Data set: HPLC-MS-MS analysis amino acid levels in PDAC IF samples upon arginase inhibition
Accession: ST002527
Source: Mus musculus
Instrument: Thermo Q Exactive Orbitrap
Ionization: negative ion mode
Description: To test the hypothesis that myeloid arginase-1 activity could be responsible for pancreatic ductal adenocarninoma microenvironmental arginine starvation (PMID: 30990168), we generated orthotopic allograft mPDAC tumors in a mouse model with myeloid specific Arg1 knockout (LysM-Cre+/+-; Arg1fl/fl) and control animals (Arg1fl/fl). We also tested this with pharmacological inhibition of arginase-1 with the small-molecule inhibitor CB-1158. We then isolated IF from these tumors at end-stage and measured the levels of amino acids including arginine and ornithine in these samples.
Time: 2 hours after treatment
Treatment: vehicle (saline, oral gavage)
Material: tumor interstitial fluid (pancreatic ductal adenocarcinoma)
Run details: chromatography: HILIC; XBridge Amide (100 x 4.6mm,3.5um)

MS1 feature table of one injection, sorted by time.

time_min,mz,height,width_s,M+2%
7.18,201.0258,1.1e5,7,-
7.18,241.0568,1.0e5,9,-
7.18,166.8605,9.1e4,4,-
7.18,175.0249,7.9e4,6,-
7.18,128.0716,7.6e4,9,-
7.18,253.2172,7.2e4,6,-
7.20,173.0957,7.2e5,10,-
7.20,201.0576,6.2e5,16,-
7.20,252.9795,3.1e5,7,-
7.20,118.0543,2.8e5,21,-
7.20,139.0167,1.5e5,6,-
7.22,187.0328,4.3e5,11,-
7.22,72.9933,2.1e5,8,-
7.22,206.0460,1.8e5,8,-
7.22,214.0221,1.7e5,8,-
7.22,200.0613,1.7e5,11,-
7.22,185.0124,1.3e5,18,-
7.22,127.0148,1.1e5,66,-
7.25,199.8051,8.4e5,6,-
7.25,148.9802,7.1e5,13,-
7.25,164.9541,5.4e5,13,-
7.25,223.0091,4.8e5,16,-
7.25,247.0135,4.3e5,10,-
7.25,222.0117,3.7e5,13,-
7.25,277.0243,3.3e5,8,-
7.25,89.4178,2.6e5,8,-
7.25,201.8022,2.1e5,11,-
7.25,191.0384,2.0e5,11,-
7.27,307.0350,3.0e5,10,-
7.27,114.0245,2.8e5,13,-
7.27,88.6344,2.4e5,17,-
7.27,89.4166,2.2e5,15,-
7.27,219.0101,1.7e5,7,-
7.27,263.0592,1.7e5,8,-
7.27,223.0165,1.5e5,13,-
7.27,149.9945,1.3e5,43,-
7.27,125.9003,1.3e5,14,-
7.32,253.0930,8.3e5,10,-
7.32,135.0271,4.6e5,14,-
7.32,331.1169,2.6e5,7,-
